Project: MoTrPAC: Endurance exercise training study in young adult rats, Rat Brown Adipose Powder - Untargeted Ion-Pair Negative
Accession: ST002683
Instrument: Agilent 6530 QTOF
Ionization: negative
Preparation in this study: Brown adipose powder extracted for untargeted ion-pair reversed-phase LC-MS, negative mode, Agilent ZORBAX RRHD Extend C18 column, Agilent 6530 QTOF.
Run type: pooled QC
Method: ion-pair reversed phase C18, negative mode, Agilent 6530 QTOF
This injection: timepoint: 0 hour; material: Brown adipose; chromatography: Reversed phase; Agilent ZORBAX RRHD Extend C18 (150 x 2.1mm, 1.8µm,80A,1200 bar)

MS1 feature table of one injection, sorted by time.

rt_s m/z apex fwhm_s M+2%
810 675.034 5.9e3 54 108
810 771.043 5.4e3 41 -
810 649.027 5.1e3 62 -
810 607.032 5.0e3 55 -
810 835.049 3.7e3 46 102
810 614.029 3.6e3 46 -
810 819.051 3.5e3 36 -
810 758.047 3.4e3 43 -
810 885.061 2.7e3 37 -
810 865.066 2.7e3 9 -
810 570.018 2.3e3 24 -
810 812.036 2.2e3 15 -
810 905.051 2.0e3 36 -
810 903.065 1.8e3 24 -
811 567.018 6.3e3 47 -
811 701.033 6.3e3 52 -
811 695.031 6.0e3 52 -
811 741.039 6.0e3 52 -
811 729.037 5.7e3 47 -
811 765.042 5.5e3 48 80
811 655.030 5.3e3 44 -
811 773.042 5.3e3 39 -
811 641.024 5.1e3 25 -
811 779.046 4.8e3 45 -
811 703.039 4.7e3 54 104
811 549.014 4.7e3 19 -
811 813.048 4.1e3 46 -
811 684.035 4.0e3 15 -
811 692.042 3.7e3 56 -
811 630.036 3.6e3 9 -
811 807.041 3.6e3 23 -
811 475.004 3.5e3 26 -
811 825.051 3.4e3 49 -
811 628.037 3.4e3 56 -
811 658.045 3.2e3 33 -
811 580.033 3.1e3 19 -
811 778.047 2.9e3 48 -
811 610.034 2.9e3 59 -
811 877.053 2.4e3 39 -
811 897.041 2.2e3 8 -
811 794.056 2.1e3 41 -
811 560.031 1.9e3 11 -
811 941.059 1.8e3 14 -
812 665.032 6.2e3 49 -
812 573.017 5.3e3 37 -
812 761.042 5.2e3 43 -
812 631.028 5.2e3 44 -
812 753.042 5.2e3 46 96
812 735.042 4.9e3 47 95
812 791.042 4.9e3 49 -
812 533.017 4.9e3 29 -
812 785.047 4.7e3 47 -
812 685.035 4.6e3 59 -
812 811.052 4.6e3 41 -
812 781.046 4.3e3 53 -
812 632.029 3.7e3 41 -
812 700.035 3.5e3 10 -
812 674.045 3.1e3 23 -
812 622.040 3.0e3 28 -
812 881.054 3.0e3 28 -
812 806.051 2.7e3 45 -
812 582.023 2.7e3 33 -
812 810.045 2.1e3 31 -
812 530.016 1.9e3 12 -
813 605.020 6.8e3 47 -
813 747.039 6.4e3 43 -
813 645.030 6.4e3 60 -
813 669.029 6.2e3 49 -
813 637.024 6.0e3 57 -
813 661.035 6.0e3 39 -
813 597.027 5.8e3 51 -
813 617.026 5.6e3 38 -
813 681.025 5.3e3 31 -
813 689.037 5.2e3 40 -
813 757.039 5.2e3 44 -
813 577.016 4.9e3 14 -
813 670.041 3.9e3 27 -
813 535.007 3.8e3 10 -
813 664.032 3.5e3 44 -
813 658.037 3.2e3 19 -
813 672.038 3.2e3 11 -
813 847.053 3.1e3 21 -
813 464.302 3.1e3 4 -
813 624.038 3.0e3 38 -
813 527.297 3.0e3 4 -
813 776.044 3.0e3 31 -
813 594.034 2.5e3 5 -
813 875.058 2.5e3 24 -
813 416.276 2.4e3 6 -
813 481.003 2.4e3 15 -
813 602.022 2.3e3 15 -
813 465.006 2.3e3 10 -
813 442.998 2.1e3 13 -
813 520.009 1.9e3 18 -
813 927.060 1.8e3 27 -
814 715.038 6.3e3 45 -
814 679.035 6.1e3 51 -
814 687.034 5.7e3 40 -
814 659.032 5.5e3 61 -
814 739.039 5.5e3 49 -
814 731.034 5.3e3 52 -
814 667.031 5.0e3 34 -
814 603.029 4.5e3 67 -
814 575.016 4.1e3 18 -
814 519.013 4.1e3 11 -
814 728.043 3.4e3 52 -
814 833.050 3.4e3 50 -
814 644.036 3.2e3 56 -
814 521.009 3.1e3 20 -
814 698.042 3.1e3 43 -
814 700.043 2.7e3 29 -
814 552.018 2.2e3 13 -
814 929.058 2.1e3 37 -
814 866.065 1.9e3 31 -
815 719.030 5.8e3 30 -
815 725.036 5.5e3 41 -
815 759.038 5.3e3 49 -
815 787.046 5.3e3 41 -
815 751.041 5.3e3 41 -
815 777.039 5.1e3 47 -
815 510.130 5.0e3 4 -
815 763.037 4.9e3 53 -
815 805.047 4.6e3 47 -
815 507.009 3.7e3 24 -
815 630.027 3.6e3 18 -
815 666.034 3.6e3 32 -
815 662.029 3.6e3 34 -
815 734.048 3.4e3 34 -
815 513.006 3.1e3 17 -
815 772.050 2.9e3 52 -
815 770.050 2.9e3 51 -
815 636.029 2.8e3 22 -
815 873.055 2.7e3 37 -
815 786.052 2.7e3 30 -
815 750.052 2.6e3 28 -
815 854.054 2.5e3 51 -
815 467.004 2.4e3 11 -
815 564.027 2.0e3 10 -
815 518.006 1.8e3 11 -
816 707.036 5.6e3 50 -
816 705.031 5.6e3 21 -
816 711.036 5.6e3 47 97
816 723.037 4.9e3 52 -
816 793.048 4.3e3 32 -
816 696.037 3.7e3 46 -
816 742.043 3.6e3 44 -
816 532.112 3.5e3 5 -
816 646.033 3.5e3 51 -
816 722.045 3.4e3 44 -
816 756.049 3.0e3 50 -
816 762.045 2.9e3 32 -
816 617.082 2.8e3 4 -
816 457.000 2.6e3 14 -
816 606.025 2.4e3 10 -
816 830.057 2.1e3 24 -
816 858.064 2.0e3 29 -
816 447.000 1.9e3 5 -
816 842.058 1.9e3 40 -
817 683.033 6.3e3 47 -
817 727.033 6.2e3 52 -
817 643.028 5.3e3 16 -
817 699.031 5.2e3 51 -
817 617.015 4.6e3 21 -
817 717.039 4.5e3 47 -
817 803.045 4.3e3 46 -
817 571.011 4.0e3 17 -
817 710.045 3.6e3 42 -
817 694.038 3.4e3 24 -
817 634.037 3.1e3 9 -
817 720.044 2.9e3 54 -
817 798.055 2.9e3 29 -
817 626.033 2.9e3 48 -
817 511.008 2.9e3 18 -
817 664.353 2.8e3 7 -
817 838.058 2.3e3 24 -
817 887.057 2.3e3 18 -
817 514.015 2.3e3 11 -
817 586.015 2.2e3 7 -
817 816.049 2.2e3 24 -
817 594.024 2.1e3 11 -
817 588.017 2.1e3 12 -
817 872.046 1.9e3 8 -
817 891.059 1.9e3 17 -
817 448.997 1.9e3 11 -
818 745.034 5.4e3 48 -
818 775.041 5.2e3 40 -
818 789.046 5.0e3 16 -
818 647.021 4.9e3 19 -
818 783.053 4.5e3 51 -
818 807.049 4.3e3 18 108
818 706.044 3.5e3 35 -
818 732.038 3.4e3 12 -
818 792.052 3.4e3 41 -
818 748.048 3.1e3 33 -
818 826.043 2.9e3 18 -
818 654.034 2.8e3 17 -
818 640.038 2.7e3 24 -
818 804.059 2.6e3 20 -
818 157.123 2.4e3 4 -
818 828.054 2.3e3 40 -
